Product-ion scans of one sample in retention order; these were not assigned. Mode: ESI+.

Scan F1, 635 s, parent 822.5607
803.2211(10000)
803.5603(6958)
802.8866(6309)
822.5686(4211)
803.8904(2109)
226.9496(1100)
804.2296(686)
820.5601(641)
430.9115(612)
820.2366(504)
158.9644(436)
706.4812(380)
707.1472(363)
803.9778(340)

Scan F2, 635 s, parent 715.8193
715.8163(10000)
158.9662(3266)
362.9305(2654)
226.9533(2333)
713.5756(1954)
712.5746(1779)
713.9777(1429)
229.1434(1341)
712.1478(1341)
254.9514(1283)
200.9479(1108)
350.7044(1108)
353.2097(1020)
640.9387(962)

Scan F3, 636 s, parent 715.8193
715.8199(10000)
712.5814(1279)
447.9038(1165)
712.1506(1155)
226.9498(965)
712.9902(955)
713.4891(927)
713.6102(602)
362.9246(592)
713.9903(564)
711.8087(554)
430.9195(506)
554.3760(439)
458.3260(411)

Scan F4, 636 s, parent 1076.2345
1047.7273(10000)
226.9533(9277)
1076.2188(6162)
1048.2450(6118)
1048.7477(3882)
430.9176(3115)
1049.2458(2393)
362.9244(1512)
770.8414(1287)
158.9661(1129)
702.8563(1083)
298.9740(1038)
995.6761(1038)
265.9628(1016)

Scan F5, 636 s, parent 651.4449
337.1062(10000)
338.1077(1652)
648.4431(1091)
226.9504(656)
649.4344(656)
648.7856(605)
447.9121(504)
648.1195(498)
158.9647(422)
339.1162(397)
227.9565(366)
563.3842(309)
430.8914(303)
647.4556(303)

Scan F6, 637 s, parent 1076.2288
1076.2354(10000)
1047.7257(6509)
1048.2303(5474)
226.9539(5312)
1048.7286(3647)
362.9287(1965)
430.9128(1887)
1049.2261(1337)
1073.2448(1273)
770.8490(881)
567.8796(865)
702.8606(849)
243.9444(755)
364.9315(755)

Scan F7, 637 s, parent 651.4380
337.1060(10000)
338.1063(2125)
651.4411(981)
226.9499(773)
648.7690(579)
649.4139(541)
339.1098(459)
647.7702(428)
648.4440(378)
379.9217(308)
648.0928(302)
90.9786(289)
243.9434(289)
158.9636(277)

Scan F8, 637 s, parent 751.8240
749.8465(10000)
706.4852(9932)
706.1572(9062)
706.8182(5444)
749.5027(4187)
750.1863(3616)
226.9528(3433)
725.1520(3411)
748.5007(2793)
707.1525(2769)
725.4908(2700)
725.8275(2610)
707.4924(1923)
726.1595(1648)

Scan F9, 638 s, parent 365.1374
365.1367(10000)
90.9780(1189)
226.9532(1119)
158.9648(715)
363.2513(171)
162.9984(150)
363.2256(122)
243.1012(109)
227.9570(105)
363.1451(86)
159.9719(79)
325.1856(73)
186.8855(68)
226.9051(68)

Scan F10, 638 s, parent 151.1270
135.1050(10000)
134.0976(1659)
136.1079(1344)
120.0824(370)

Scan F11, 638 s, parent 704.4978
226.9535(10000)
430.9131(8774)
704.4979(7388)
362.9246(3000)
389.2533(2893)
621.4180(2566)
158.9650(2400)
438.2911(2095)
505.3428(2095)
498.8998(2083)
363.9195(2035)
365.1346(1953)
661.4528(1895)
445.2793(1870)

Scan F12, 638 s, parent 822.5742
803.2268(10000)
822.5715(7148)
802.8917(6602)
803.5579(5371)
226.9516(2017)
803.8871(1681)
804.2164(894)
706.4789(802)
706.8112(749)
820.5728(649)
820.5289(550)
495.3202(474)
757.5325(466)
820.0224(458)

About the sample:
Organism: Homo sapiens
MS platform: maXis
Study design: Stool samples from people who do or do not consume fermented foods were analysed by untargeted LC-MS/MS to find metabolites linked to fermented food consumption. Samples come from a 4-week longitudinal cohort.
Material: feces
Project: Danone fermentation study
Accession: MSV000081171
